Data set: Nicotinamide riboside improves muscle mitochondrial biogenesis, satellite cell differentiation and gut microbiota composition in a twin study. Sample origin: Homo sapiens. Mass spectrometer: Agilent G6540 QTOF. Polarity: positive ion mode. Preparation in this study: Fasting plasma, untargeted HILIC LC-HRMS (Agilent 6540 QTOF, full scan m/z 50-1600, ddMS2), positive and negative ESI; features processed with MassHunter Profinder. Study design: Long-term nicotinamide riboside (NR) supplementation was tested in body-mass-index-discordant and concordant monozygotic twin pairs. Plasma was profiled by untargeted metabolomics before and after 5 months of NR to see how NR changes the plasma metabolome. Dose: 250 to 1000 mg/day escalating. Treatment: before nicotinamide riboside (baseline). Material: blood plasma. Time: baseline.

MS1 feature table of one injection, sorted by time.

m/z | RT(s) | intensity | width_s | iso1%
90.935 | 449 | 4.3e2 | 4 | -
333.299 | 450 | 4.9e2 | 14 | -
199.133 | 451 | 4.7e2 | 5 | -
140.961 | 451 | 9.8e2 | 6 | -
181.989 | 451 | 8.7e2 | 5 | -
64.016 | 452 | 1.2e3 | 26 | -
350.327 | 452 | 9.7e2 | 64 | -
199.130 | 453 | 5.7e2 | 18 | -
355.012 | 454 | 1.6e3 | 3 | -
141.006 | 455 | 4.9e2 | 6 | -
110.008 | 456 | 2.4e3 | 5 | -
139.122 | 456 | 9.7e2 | 2 | -
197.989 | 456 | 9.0e2 | 3 | -
182.964 | 456 | 4.8e2 | 3 | -
223.988 | 456 | 1.3e3 | 4 | -
239.016 | 456 | 1.2e3 | 5 | -
350.015 | 456 | 8.3e2 | 5 | -
265.016 | 456 | 7.8e2 | 3 | -
311.971 | 456 | 5.4e2 | 2 | -
285.970 | 456 | 4.5e2 | 3 | -
240.017 | 457 | 5.6e2 | 4 | -
156.963 | 457 | 5.2e2 | 4 | -
307.003 | 457 | 5.2e2 | 4 | -
153.033 | 457 | 1.3e3 | 5 | -
111.010 | 457 | 5.1e2 | 9 | -
285.296 | 457 | 4.1e2 | 4 | -
251.184 | 458 | 4.1e2 | 4 | -
156.076 | 458 | 4.1e2 | 9 | -
208.134 | 459 | 6.1e2 | 18 | -
439.384 | 459 | 5.5e2 | 7 | -
184.143 | 460 | 6.2e2 | 13 | -
512.411 | 460 | 6.9e2 | 9 | -
370.999 | 461 | 1.2e3 | 3 | -
237.233 | 461 | 6.4e2 | 7 | -
353.010 | 461 | 5.8e2 | 2 | -
229.200 | 462 | 5.5e2 | 16 | -
225.130 | 463 | 5.7e2 | 16 | -
139.049 | 463 | 5.5e2 | 4 | -
226.158 | 463 | 5.9e2 | 16 | -
377.326 | 463 | 4.3e2 | 15 | -
244.191 | 465 | 1.2e3 | 7 | -
340.350 | 465 | 5.3e2 | 12 | -
437.345 | 465 | 5.0e2 | 16 | -
325.201 | 465 | 4.7e2 | 7 | -
193.142 | 466 | 7.6e2 | 20 | -
312.363 | 466 | 4.7e2 | 16 | -
284.297 | 467 | 8.2e2 | 6 | -
395.167 | 467 | 4.0e2 | 4 | -
235.000 | 467 | 4.7e2 | 4 | -
378.327 | 467 | 4.7e2 | 10 | -
453.399 | 467 | 4.2e2 | 17 | -
322.282 | 468 | 4.4e2 | 21 | -
584.473 | 469 | 5.8e2 | 42 | -
413.262 | 469 | 4.4e2 | 4 | -
243.288 | 470 | 7.0e2 | 4 | -
156.076 | 470 | 4.7e2 | 10 | -
311.313 | 470 | 4.0e2 | 5 | -
239.149 | 470 | 6.4e2 | 4 | -
125.986 | 470 | 6.2e2 | 8 | -
208.131 | 470 | 4.4e2 | 8 | -
227.173 | 471 | 7.2e2 | 7 | -
316.320 | 471 | 4.7e2 | 21 | -
103.050 | 471 | 4.7e2 | 9 | -
663.453 | 471 | 1.3e3 | 49 | -
111.055 | 472 | 4.9e2 | 11 | -
413.269 | 472 | 4.0e2 | 4 | -
571.460 | 473 | 4.2e2 | 26 | -
664.458 | 473 | 8.6e2 | 31 | -
347.017 | 473 | 6.3e2 | 21 | -
308.296 | 473 | 5.1e2 | 10 | -
336.322 | 474 | 7.0e2 | 22 | -
227.177 | 474 | 6.0e2 | 9 | -
172.955 | 474 | 5.4e2 | 9 | -
392.288 | 474 | 1.2e3 | 23 | -
394.162 | 474 | 6.9e2 | 13 | -
600.466 | 474 | 6.3e2 | 9 | -
237.232 | 474 | 5.5e2 | 18 | -
137.070 | 474 | 5.1e2 | 27 | -
565.566 | 474 | 4.8e2 | 14 | -
383.399 | 475 | 1.4e3 | 31 | -
266.223 | 475 | 7.0e2 | 6 | -
165.112 | 475 | 4.0e2 | 6 | -
222.113 | 476 | 8.8e2 | 40 | -
358.368 | 476 | 5.0e2 | 15 | -
152.118 | 476 | 7.4e2 | 7 | -
387.838 | 476 | 6.9e2 | 3 | -
208.134 | 476 | 6.8e2 | 3 | -
262.887 | 476 | 5.0e2 | 6 | -
312.324 | 476 | 4.1e2 | 17 | -
358.094 | 476 | 4.0e2 | 8 | -
263.088 | 477 | 2.4e3 | 4 | -
382.882 | 477 | 1.4e3 | 3 | -
366.909 | 477 | 1.0e3 | 3 | -
381.875 | 477 | 7.9e2 | 2 | -
277.198 | 477 | 5.2e2 | 5 | -
203.064 | 477 | 5.1e2 | 4 | -
308.914 | 478 | 1.2e3 | 4 | -
142.938 | 478 | 1.1e3 | 8 | -
276.196 | 478 | 9.8e2 | 14 | -
675.676 | 478 | 7.1e2 | 7 | -
486.856 | 478 | 6.7e2 | 2 | -
465.927 | 478 | 6.7e2 | 2 | -
235.093 | 478 | 6.6e2 | 4 | -
428.337 | 478 | 6.0e2 | 16 | -
202.997 | 478 | 5.4e2 | 7 | -
229.198 | 478 | 4.9e2 | 10 | -
234.947 | 478 | 7.3e2 | 9 | -
364.340 | 478 | 7.0e2 | 12 | -
308.292 | 478 | 4.3e2 | 5 | -
236.947 | 479 | 7.2e2 | 7 | -
199.143 | 479 | 5.5e2 | 4 | -
114.055 | 479 | 4.8e2 | 13 | -
145.985 | 479 | 7.9e2 | 2 | -
112.039 | 479 | 4.4e2 | 9 | -
114.091 | 481 | 4.1e2 | 5 | -
291.898 | 481 | 4.1e2 | 9 | -
226.158 | 482 | 5.5e2 | 7 | -
436.342 | 482 | 1.6e3 | 31 | 38
384.347 | 482 | 9.9e2 | 15 | -
151.035 | 482 | 8.5e2 | 9 | -
336.325 | 482 | 5.2e2 | 6 | -
156.076 | 482 | 5.0e2 | 5 | -
172.956 | 482 | 4.5e2 | 5 | -
129.102 | 484 | 9.2e2 | 7 | -
452.394 | 484 | 8.2e2 | 31 | -
225.131 | 484 | 6.7e2 | 8 | -
384.399 | 484 | 4.8e2 | 4 | -
279.160 | 485 | 6.0e2 | 17 | -
257.221 | 485 | 6.0e2 | 5 | -
227.174 | 485 | 5.4e2 | 11 | -
229.199 | 485 | 6.5e2 | 4 | -
123.055 | 485 | 4.3e2 | 9 | -
162.125 | 485 | 4.0e2 | 12 | -
218.976 | 486 | 8.7e2 | 4 | -
208.132 | 486 | 5.6e2 | 12 | -
311.312 | 486 | 5.2e2 | 4 | -
316.321 | 486 | 4.7e2 | 15 | -
428.334 | 486 | 4.2e2 | 6 | -
157.133 | 486 | 4.0e2 | 8 | -
408.370 | 487 | 6.7e2 | 9 | -
620.777 | 487 | 5.6e2 | 7 | -
658.508 | 487 | 5.3e2 | 26 | -
385.902 | 488 | 1.8e3 | 5 | -
64.015 | 488 | 1.8e3 | 10 | -
140.917 | 488 | 5.2e2 | 4 | -
682.748 | 488 | 5.0e2 | 6 | -
129.979 | 488 | 4.4e2 | 2 | -
480.797 | 488 | 4.3e2 | 6 | -
308.293 | 488 | 4.0e2 | 7 | -
318.876 | 489 | 2.8e3 | 6 | -
344.876 | 489 | 2.5e3 | 4 | -
448.834 | 489 | 2.5e3 | 5 | -
474.833 | 489 | 2.2e3 | 3 | -
359.903 | 489 | 1.7e3 | 6 | -
323.931 | 489 | 9.7e2 | 11 | -
604.792 | 489 | 8.7e2 | 3 | -
296.971 | 489 | 6.1e2 | 4 | -
245.915 | 489 | 4.6e2 | 12 | -
376.298 | 489 | 4.2e2 | 4 | -
422.833 | 489 | 7.7e2 | 4 | -
307.916 | 489 | 6.2e2 | 14 | -
282.905 | 490 | 1.3e3 | 15 | -
578.793 | 490 | 8.8e2 | 6 | -
193.142 | 490 | 7.3e2 | 18 | -
464.805 | 490 | 5.5e2 | 7 | -
542.820 | 490 | 5.1e2 | 4 | -
271.916 | 490 | 4.8e2 | 12 | -
136.931 | 490 | 4.4e2 | 6 | -
364.957 | 490 | 4.4e2 | 11 | -
84.959 | 490 | 1.9e3 | 6 | -
552.792 | 490 | 6.7e2 | 5 | -
427.891 | 490 | 6.6e2 | 11 | -
391.863 | 491 | 4.2e2 | 4 | -
136.112 | 492 | 8.9e2 | 4 | -
413.264 | 492 | 5.5e2 | 26 | -
350.892 | 493 | 5.7e2 | 12 | -
516.815 | 493 | 5.1e2 | 4 | -
218.979 | 495 | 9.9e2 | 6 | -
239.080 | 495 | 6.0e2 | 7 | -
226.178 | 495 | 5.1e2 | 6 | -
336.324 | 495 | 6.8e2 | 10 | -
152.118 | 495 | 6.3e2 | 4 | -
235.000 | 496 | 1.4e3 | 34 | -
395.357 | 496 | 6.7e2 | 36 | -
556.442 | 497 | 7.4e2 | 19 | -
708.506 | 497 | 6.1e2 | 9 | -
311.313 | 497 | 4.7e2 | 9 | -
211.003 | 497 | 4.1e2 | 8 | -
193.974 | 498 | 9.9e2 | 9 | -
135.044 | 498 | 4.4e2 | 4 | -
483.407 | 498 | 5.5e2 | 12 | -
377.323 | 498 | 4.8e2 | 7 | -
675.671 | 499 | 5.3e2 | 7 | -
708.515 | 499 | 4.2e2 | 5 | -
237.233 | 500 | 6.0e2 | 10 | -
171.149 | 500 | 5.4e2 | 14 | -
312.360 | 500 | 4.1e2 | 5 | -
137.071 | 501 | 4.1e2 | 4 | -
408.366 | 501 | 7.0e2 | 12 | -
165.112 | 501 | 6.9e2 | 21 | -
